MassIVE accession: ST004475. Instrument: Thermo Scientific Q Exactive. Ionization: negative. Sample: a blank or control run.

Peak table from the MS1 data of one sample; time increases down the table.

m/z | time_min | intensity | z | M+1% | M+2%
136.862 | 5.26 | 1.1e5 | - | - | -
235.979 | 5.26 | 7.7e4 | - | - | -
125.043 | 5.26 | 3.4e4 | - | - | -
185.045 | 5.26 | 2.6e4 | - | - | -
102.028 | 5.26 | 2.2e4 | - | - | -
240.968 | 5.26 | 2.1e4 | - | - | -
123.859 | 5.26 | 2.1e4 | - | - | -
75.029 | 5.26 | 2.0e4 | - | - | -
326.188 | 5.26 | 1.9e4 | - | - | -
199.061 | 5.26 | 1.8e4 | - | - | -
171.103 | 5.27 | 2.2e5 | - | - | -
299.006 | 5.27 | 1.2e5 | - | - | -
263.012 | 5.27 | 9.2e4 | - | - | -
257.139 | 5.27 | 4.2e4 | - | - | -
247.119 | 5.27 | 3.6e4 | - | - | -
123.946 | 5.27 | 3.5e4 | - | - | -
202.029 | 5.27 | 3.2e4 | - | - | -
318.974 | 5.27 | 3.1e4 | - | - | -
338.998 | 5.27 | 2.9e4 | - | - | -
434.948 | 5.27 | 2.6e4 | - | - | -
302.948 | 5.27 | 2.2e4 | - | - | -
272.922 | 5.27 | 2.1e4 | - | - | -
191.056 | 5.27 | 2.1e4 | - | - | -
218.006 | 5.28 | 1.6e5 | - | - | -
291.145 | 5.28 | 6.7e4 | - | - | -
203.023 | 5.28 | 6.6e4 | - | - | -
345.016 | 5.28 | 5.0e4 | - | - | -
140.998 | 5.28 | 3.3e4 | - | - | -
192.958 | 5.28 | 2.6e4 | - | - | -
123.035 | 5.28 | 2.2e4 | - | - | -
268.924 | 5.28 | 2.2e4 | - | - | -
130.087 | 5.28 | 2.0e4 | - | - | -
139.040 | 5.28 | 1.9e4 | - | - | -
233.103 | 5.29 | 7.8e4 | - | - | -
232.975 | 5.29 | 7.6e4 | - | - | -
191.092 | 5.29 | 5.1e4 | - | - | -
173.118 | 5.29 | 3.2e4 | - | - | -
155.108 | 5.29 | 2.4e4 | - | - | -
219.124 | 5.29 | 2.1e4 | - | - | -
313.910 | 5.29 | 1.9e4 | - | - | -
120.020 | 5.29 | 1.9e4 | - | - | -
107.994 | 5.30 | 2.5e4 | - | - | -
255.197 | 5.30 | 2.2e4 | - | - | -
89.051 | 5.30 | 2.1e4 | - | - | -
194.988 | 5.30 | 2.1e4 | - | - | -
217.072 | 5.30 | 1.9e4 | - | - | -
94.972 | 5.31 | 1.1e5 | - | - | -
173.956 | 5.32 | 5.4e4 | - | - | -
215.129 | 5.32 | 3.1e4 | - | - | -
186.113 | 5.32 | 2.2e4 | - | - | -
163.908 | 5.33 | 4.3e4 | - | - | -
286.974 | 5.34 | 8.9e4 | - | - | -
138.860 | 5.34 | 7.4e4 | - | - | -
119.077 | 5.34 | 5.5e4 | - | - | -
121.073 | 5.34 | 3.7e4 | - | - | -
183.898 | 5.34 | 2.9e4 | - | - | -
154.942 | 5.34 | 2.8e4 | - | - | -
106.024 | 5.34 | 2.8e4 | - | - | -
156.067 | 5.34 | 2.1e4 | - | - | -
245.103 | 5.35 | 7.8e4 | - | - | -
410.987 | 5.35 | 3.5e4 | - | - | -
226.801 | 5.35 | 2.9e4 | - | - | -
186.077 | 5.35 | 2.5e4 | - | - | -
260.122 | 5.35 | 2.4e4 | - | - | -
163.061 | 5.35 | 2.0e4 | - | - | -
116.072 | 5.35 | 2.0e4 | - | - | -
123.045 | 5.35 | 1.9e4 | - | - | -
114.936 | 5.36 | 2.1e5 | - | - | -
185.082 | 5.36 | 1.8e5 | - | - | -
175.061 | 5.36 | 8.2e4 | - | - | -
238.969 | 5.36 | 6.0e4 | - | - | -
90.971 | 5.36 | 2.4e4 | - | - | -
331.959 | 5.36 | 1.8e4 | - | - | -
246.981 | 5.37 | 2.0e5 | - | - | -
118.993 | 5.37 | 5.8e4 | - | - | -
85.974 | 5.37 | 4.9e4 | - | - | -
400.868 | 5.37 | 2.4e4 | - | - | -
322.967 | 5.37 | 2.3e4 | - | - | -
74.988 | 5.37 | 1.9e4 | - | - | -
105.955 | 5.38 | 6.4e4 | - | - | -
121.074 | 5.38 | 3.2e4 | - | - | -
215.838 | 5.38 | 3.1e4 | - | - | -
199.009 | 5.38 | 2.0e4 | - | - | -
227.092 | 5.39 | 2.2e4 | - | - | -
235.119 | 5.39 | 2.2e4 | - | - | -
166.994 | 5.39 | 2.0e4 | - | - | -
381.009 | 5.40 | 3.7e4 | - | - | -
155.035 | 5.40 | 2.5e4 | - | - | -
123.035 | 5.40 | 2.1e4 | - | - | -
157.872 | 5.41 | 1.0e5 | - | - | -
123.946 | 5.41 | 3.2e4 | - | - | -
106.024 | 5.41 | 2.8e4 | - | - | -
106.987 | 5.41 | 2.5e4 | - | - | -
120.017 | 5.41 | 2.3e4 | - | - | -
224.023 | 5.43 | 5.1e4 | - | - | -
146.046 | 5.43 | 3.7e4 | - | - | -
102.020 | 5.43 | 2.4e4 | - | - | -
124.002 | 5.43 | 2.0e4 | - | - | -
123.989 | 5.44 | 9.5e4 | - | - | -
132.982 | 5.44 | 4.5e4 | - | - | -
